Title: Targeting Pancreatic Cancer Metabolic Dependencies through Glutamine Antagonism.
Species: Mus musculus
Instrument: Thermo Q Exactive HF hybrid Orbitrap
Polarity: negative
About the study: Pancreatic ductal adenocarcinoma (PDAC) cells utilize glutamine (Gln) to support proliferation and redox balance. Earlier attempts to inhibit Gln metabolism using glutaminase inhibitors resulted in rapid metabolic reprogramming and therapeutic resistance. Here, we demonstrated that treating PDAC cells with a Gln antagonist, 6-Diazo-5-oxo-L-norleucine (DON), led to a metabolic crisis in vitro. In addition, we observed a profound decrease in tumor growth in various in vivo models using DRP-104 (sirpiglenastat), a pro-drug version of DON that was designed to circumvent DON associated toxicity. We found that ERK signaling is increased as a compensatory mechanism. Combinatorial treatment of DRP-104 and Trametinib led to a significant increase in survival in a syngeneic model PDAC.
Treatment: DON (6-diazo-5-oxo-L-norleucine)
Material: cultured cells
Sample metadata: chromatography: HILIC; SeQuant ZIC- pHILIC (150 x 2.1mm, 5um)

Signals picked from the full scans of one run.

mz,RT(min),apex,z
91.0049,0.20,1.3e5,-
132.8663,0.20,7.1e4,-
220.1458,0.20,4.7e4,-
92.0203,0.24,1.8e5,-
78.0947,0.24,4.5e4,-
163.1124,0.24,3.6e4,-
261.1850,0.24,2.8e4,-
112.0394,0.26,3.4e4,-
91.0365,0.28,1.4e5,-
93.0176,0.28,1.2e5,-
139.0056,0.28,7.0e4,-
136.0502,0.31,9.2e4,-
82.0286,0.31,8.8e4,-
68.0130,0.31,4.6e4,-
78.0830,0.31,4.3e4,-
341.3049,0.31,3.9e4,-
256.0852,0.31,3.9e4,-
315.2893,0.33,4.6e4,-
122.0031,0.33,3.9e4,-
106.0596,0.37,8.8e4,-
163.0608,0.37,7.1e4,-
166.0919,0.37,6.3e4,-
162.0663,0.37,4.2e4,-
488.0817,0.37,2.6e4,-
175.0614,0.40,4.7e4,-
329.2872,0.46,4.5e4,-
78.0829,0.46,3.9e4,-
171.0666,0.48,1.5e5,-
159.0665,0.48,8.0e4,-
134.0347,0.48,6.1e4,-
175.0615,0.48,5.7e4,-
189.0774,0.48,4.2e4,-
78.1058,0.48,3.6e4,-
160.0511,0.48,3.3e4,-
214.0725,0.48,3.0e4,-
183.0664,0.48,2.8e4,-
119.0601,0.48,2.7e4,-
106.0199,0.51,1.0e5,-
148.0504,0.51,1.0e5,-
166.0142,0.51,7.0e4,-
150.0661,0.51,7.0e4,-
147.0665,0.51,6.7e4,-
127.9824,0.51,5.1e4,-
177.0770,0.51,4.5e4,-
107.0149,0.51,3.9e4,-
173.0827,0.53,3.4e4,-
138.0665,0.53,2.7e4,-
123.0551,0.55,9.0e4,-
139.0059,0.57,7.3e4,-
154.9459,0.57,4.6e4,-
132.8665,0.57,3.5e4,-
108.0192,0.57,2.8e4,-
255.1598,0.61,4.6e4,-
107.0549,0.61,4.1e4,-
281.1634,0.61,3.7e4,-
78.0830,0.61,3.0e4,-
68.0131,0.64,4.1e4,-
94.9629,0.66,4.0e4,-
91.0054,0.66,3.8e4,-
120.9952,0.66,3.2e4,-
171.1382,0.66,3.1e4,-
170.9960,0.68,1.7e5,-
125.8985,0.68,6.3e4,-
122.0241,0.68,3.7e4,-
168.0493,0.70,7.2e4,-
162.0666,0.72,3.8e4,-
78.0836,0.72,2.7e4,-
138.0657,0.72,2.6e4,-
122.0426,0.79,2.9e4,-
122.0347,0.81,7.7e4,-
172.0615,0.81,6.6e4,-
107.0152,0.81,5.8e4,-
107.0241,0.81,4.5e4,-
122.0215,0.81,4.1e4,-
161.0826,0.81,3.1e4,-
166.0147,0.83,6.9e4,-
127.9828,0.83,5.2e4,-
106.0590,0.83,5.1e4,-
125.8986,0.83,4.8e4,-
139.0059,0.85,8.4e4,-
122.0437,0.85,2.9e4,-
78.0815,0.85,2.6e4,-
121.0282,0.87,4.2e4,-
166.0922,0.90,6.9e4,-
94.9964,0.90,4.0e4,-
281.3338,0.90,2.8e4,-
81.0446,0.92,1.2e5,-
106.0596,0.92,9.8e4,-
122.0234,0.92,5.5e4,-
122.0010,0.92,3.6e4,-
128.0358,0.92,3.6e4,-
255.3067,0.92,3.6e4,-
166.0156,0.94,5.8e4,-
134.8644,0.94,2.8e4,-
110.0347,0.96,1.4e5,-
136.0504,0.96,1.4e5,-
90.0085,0.96,1.0e5,1
149.0459,0.96,9.3e4,-
122.0346,0.96,9.0e4,-
198.0775,0.96,6.8e4,-
177.0771,0.96,6.7e4,-
173.0827,0.96,4.9e4,-
108.0189,0.96,4.7e4,-
190.0724,0.96,4.7e4,-
161.0451,0.96,4.1e4,-
116.0240,0.96,3.8e4,-
160.0620,0.96,3.4e4,-
78.0955,0.96,3.2e4,-
156.0553,0.96,2.9e4,-
148.0504,0.98,1.7e5,-
105.0446,0.98,1.5e5,-
159.0666,0.98,1.2e5,-
175.0618,0.98,7.5e4,-
172.0621,0.98,7.1e4,-
213.0883,0.98,6.6e4,-
144.0554,0.98,6.5e4,-
189.0772,0.98,6.1e4,-
96.0553,0.98,5.6e4,-
166.0931,0.98,4.9e4,-
162.0666,0.98,4.3e4,-
146.0715,0.98,4.0e4,-
122.0216,0.98,3.9e4,-
138.0665,0.98,3.6e4,-
122.0446,0.98,3.5e4,-
212.0931,0.98,3.4e4,-
200.0930,0.98,3.3e4,-
184.0614,0.98,3.0e4,-
78.1058,0.98,3.0e4,-
204.0878,0.98,3.0e4,-
183.0664,0.98,2.9e4,-
174.0773,0.98,2.9e4,-
158.0457,0.98,2.8e4,-
89.0132,0.98,2.7e4,-
157.0506,1.00,1.9e5,-
186.0775,1.00,1.8e5,-
147.0665,1.00,1.4e5,-
225.0883,1.00,4.2e4,-
146.0708,1.00,4.2e4,-
162.0662,1.00,4.1e4,-
202.0722,1.00,4.0e4,-
210.0774,1.00,3.7e4,-
190.0730,1.00,3.4e4,-
187.0611,1.00,3.1e4,-
108.0556,1.00,3.0e4,-
243.0989,1.00,2.8e4,-
228.0882,1.00,2.8e4,-
156.0561,1.00,2.8e4,-
201.0766,1.00,2.7e4,-
119.0604,1.03,3.0e4,-
106.0196,1.05,1.0e5,-
168.0492,1.05,6.1e4,-
150.0662,1.09,1.2e5,-
166.0918,1.09,7.6e4,-
107.0550,1.09,5.4e4,-
216.0881,1.09,4.8e4,-
122.0424,1.09,3.0e4,-
134.0460,1.09,2.8e4,-
194.8676,1.11,7.4e4,-
143.1069,1.11,4.9e4,-
94.9961,1.11,4.1e4,-
91.0365,1.11,3.7e4,-
114.0551,1.11,3.5e4,-
255.3059,1.11,3.5e4,-
121.0282,1.11,3.4e4,-
78.0827,1.11,2.9e4,-
122.0448,1.11,2.8e4,-
171.1384,1.11,2.6e4,-
122.0224,1.16,3.9e4,-
78.0936,1.18,2.7e4,-
91.0374,1.20,2.8e4,-
122.0348,1.22,1.4e5,-
134.0348,1.22,1.3e5,-
106.0203,1.22,1.2e5,-
150.0662,1.22,1.1e5,-
124.0503,1.22,6.4e4,-
177.0775,1.22,3.8e4,-
133.0395,1.22,3.6e4,-
160.0512,1.22,3.4e4,-
119.0238,1.22,2.8e4,-
122.0447,1.22,2.7e4,-
121.9990,1.24,2.7e4,-
122.0240,1.27,2.9e4,-
68.0131,1.27,2.7e4,-
107.0242,1.29,4.4e4,-
172.0622,1.29,3.9e4,-
106.0198,1.31,5.8e4,-
89.0415,1.31,3.4e4,-
78.0821,1.31,2.6e4,-
166.0146,1.33,7.2e4,-
127.9827,1.33,5.5e4,-
162.9594,1.33,2.7e4,-
171.0665,1.38,1.7e5,-
130.0397,1.38,1.6e5,-
157.0510,1.38,1.3e5,-
106.0600,1.38,1.0e5,-
147.0667,1.38,7.3e4,-
122.0348,1.38,4.6e4,-
107.0555,1.38,4.5e4,-
173.0825,1.38,4.3e4,-
107.9328,1.42,1.2e5,-
166.0912,1.42,5.3e4,-
128.0349,1.44,5.0e4,-
91.0048,1.44,3.4e4,-
94.9959,1.47,3.9e4,-
122.0196,1.47,3.5e4,-
255.3057,1.47,2.6e4,-
121.0283,1.49,3.3e4,-
122.0347,1.52,5.2e4,-
150.0665,1.52,4.0e4,-
149.0461,1.52,3.1e4,-
107.0155,1.54,2.6e4,-
106.0594,1.59,6.8e4,-
93.0176,1.59,3.5e4,-
194.8678,1.68,1.3e5,-
120.9953,1.68,3.0e4,-
107.9328,1.70,1.6e5,-
215.8367,1.70,5.5e4,-
214.8319,1.70,4.5e4,-
91.0053,1.70,4.1e4,-
377.1409,1.70,4.0e4,-
94.9625,1.70,4.0e4,-
134.8643,1.72,2.9e4,-
125.8987,1.74,1.2e5,-
168.0492,1.76,1.1e5,-
122.0191,1.76,3.0e4,-
167.0567,1.79,1.4e5,-
139.0058,1.79,9.7e4,-
91.0367,1.79,4.2e4,-
145.0511,1.79,3.0e4,-
206.0459,1.83,9.5e4,-
129.0122,1.83,3.7e4,-
170.0198,1.85,1.4e5,-
166.0152,1.87,7.3e4,-
127.9831,1.87,5.7e4,-
166.0910,1.87,5.5e4,-
94.9957,1.87,2.8e4,-
94.9629,1.90,3.9e4,-
91.0370,1.90,3.9e4,-
139.0058,1.92,1.0e5,-
154.9464,1.92,7.8e4,-
205.8315,1.92,6.3e4,-
128.0357,1.92,4.5e4,-
225.9077,1.92,3.0e4,-
93.0176,1.94,3.4e4,-
355.0968,1.94,3.4e4,-
279.0087,1.94,2.8e4,-
166.0923,2.03,8.0e4,-
166.0136,2.03,6.7e4,-
203.8335,2.03,6.4e4,-
212.8338,2.03,4.9e4,-
94.9963,2.03,4.2e4,-
120.9952,2.03,3.5e4,-
94.9622,2.05,3.3e4,-
122.0198,2.05,3.0e4,-
162.9592,2.07,2.7e4,-
127.9822,2.10,4.5e4,-
139.0059,2.12,1.9e5,-
91.0372,2.12,3.1e4,-
196.8660,2.14,1.2e5,-
132.8666,2.14,8.9e4,-
134.8637,2.16,4.5e4,-
127.8960,2.16,3.3e4,-
567.3552,2.18,2.9e4,2
814.5578,2.21,3.8e4,-
132.0553,2.25,7.1e4,-
163.0609,2.25,4.0e4,-
145.0507,2.25,3.8e4,-
149.0456,2.25,3.8e4,-
581.3698,2.25,3.7e4,2
131.0349,2.25,3.3e4,-
133.0507,2.25,3.3e4,-
449.2482,2.27,1.8e5,2
833.5157,2.27,1.8e5,1
499.3777,2.27,1.8e5,1
911.5614,2.27,1.1e5,1
913.5775,2.27,9.8e4,1
462.2557,2.27,8.5e4,2
743.4850,2.27,7.5e4,-
795.5162,2.27,6.8e4,1
909.5456,2.27,6.2e4,1
717.4698,2.27,5.2e4,-
793.5002,2.27,4.9e4,-
485.3622,2.27,3.7e4,-
881.5143,2.27,3.4e4,1
865.4996,2.27,3.4e4,-
580.3612,2.27,3.3e4,2
463.2879,2.27,3.2e4,-
450.7576,2.27,2.7e4,-
835.5308,2.31,1.9e5,1
379.7519,2.31,1.4e5,2
392.7594,2.31,1.4e5,2
719.4840,2.31,1.4e5,1
869.5518,2.31,1.3e5,1
799.5458,2.31,1.3e5,1
801.5624,2.31,1.2e5,1
479.2824,2.31,9.4e4,1
473.2807,2.31,9.3e4,-
797.5309,2.31,9.2e4,1
758.4951,2.31,8.8e4,1
871.5658,2.31,8.4e4,1
697.2891,2.31,8.3e4,-
732.4796,2.31,7.4e4,1
393.3727,2.31,7.1e4,-
759.5177,2.31,6.5e4,-
673.4787,2.31,6.4e4,1
875.5618,2.31,5.6e4,1
873.5816,2.31,5.0e4,-
810.5262,2.31,4.5e4,1
945.3493,2.31,4.3e4,-
871.5319,2.31,4.1e4,-
391.3571,2.31,4.0e4,-
812.5420,2.31,3.6e4,-
378.7449,2.31,3.3e4,-
685.5147,2.31,3.2e4,-
766.5376,2.31,3.1e4,-
395.3890,2.31,2.7e4,-
224.0271,2.34,1.7e5,-
508.4718,2.34,9.5e4,-
315.0746,2.34,6.8e4,-
522.4880,2.34,6.4e4,-
485.0680,2.34,5.9e4,-
847.5652,2.34,5.8e4,1
713.2656,2.34,4.7e4,-
239.1252,2.34,3.8e4,-
373.0443,2.34,3.5e4,-
769.4987,2.34,3.3e4,1
166.0394,2.38,1.6e5,-
363.3259,2.38,1.3e5,-
873.5456,2.38,6.8e4,-
91.0051,2.38,6.4e4,-
298.0455,2.38,4.5e4,-
842.5530,2.38,4.2e4,-
417.2404,2.38,4.2e4,-
828.5734,2.38,3.9e4,-
122.0322,2.38,3.9e4,-
381.3155,2.38,3.6e4,-
767.5241,2.38,3.3e4,-
355.3208,2.38,3.3e4,-
899.5630,2.38,3.2e4,-
728.5545,2.38,2.8e4,-
78.1038,2.41,1.6e5,-
297.2791,2.41,9.0e4,-
78.1162,2.41,7.0e4,-
309.1814,2.41,6.1e4,-
353.3415,2.41,5.9e4,-
267.2688,2.41,4.9e4,-
653.2989,2.41,3.6e4,-
89.0415,2.41,3.6e4,-
562.5193,2.41,3.5e4,-
371.3520,2.41,3.4e4,-
488.2588,2.41,3.0e4,-
890.5806,2.45,1.6e5,1
764.5032,2.45,1.3e5,-
293.1785,2.45,9.3e4,-
538.5197,2.45,8.5e4,-
314.0772,2.45,7.7e4,-
309.2218,2.45,7.5e4,-
699.4942,2.45,7.2e4,-
844.5676,2.45,7.1e4,-
403.3053,2.45,7.0e4,-
370.2772,2.45,5.9e4,-
121.9885,2.45,5.7e4,-
539.5219,2.45,5.0e4,-
299.0257,2.45,4.0e4,-
738.4890,2.45,3.9e4,-
806.5524,2.45,3.5e4,-
816.5373,2.45,3.3e4,-
778.5572,2.48,1.8e5,1
121.9950,2.48,1.7e5,-
285.2213,2.48,1.7e5,-
790.5213,2.48,1.4e5,-
327.2896,2.48,1.4e5,-
78.0811,2.48,1.4e5,-
325.2736,2.48,1.3e5,-
832.6039,2.48,1.3e5,-
287.2369,2.48,1.2e5,-
463.3623,2.48,1.1e5,-
312.2981,2.48,9.1e4,-
91.0384,2.48,8.3e4,-
391.3326,2.48,7.6e4,-
714.5058,2.48,7.5e4,-
305.2147,2.48,7.1e4,-
122.0636,2.48,6.9e4,-
319.2633,2.48,6.8e4,-
339.2894,2.48,6.7e4,-
369.3368,2.48,6.5e4,-
91.0365,2.48,6.1e4,-
317.2963,2.48,6.0e4,-
725.5301,2.48,5.6e4,-
78.1077,2.48,5.5e4,-
305.3449,2.48,5.0e4,-
763.5579,2.52,1.1e5,-
265.2532,2.52,7.9e4,-
403.3419,2.52,7.8e4,-
671.4630,2.52,7.3e4,-
645.4474,2.52,7.3e4,-
319.1902,2.52,7.1e4,-
373.2950,2.52,6.5e4,-
830.5886,2.52,6.3e4,1
121.9748,2.52,6.3e4,-
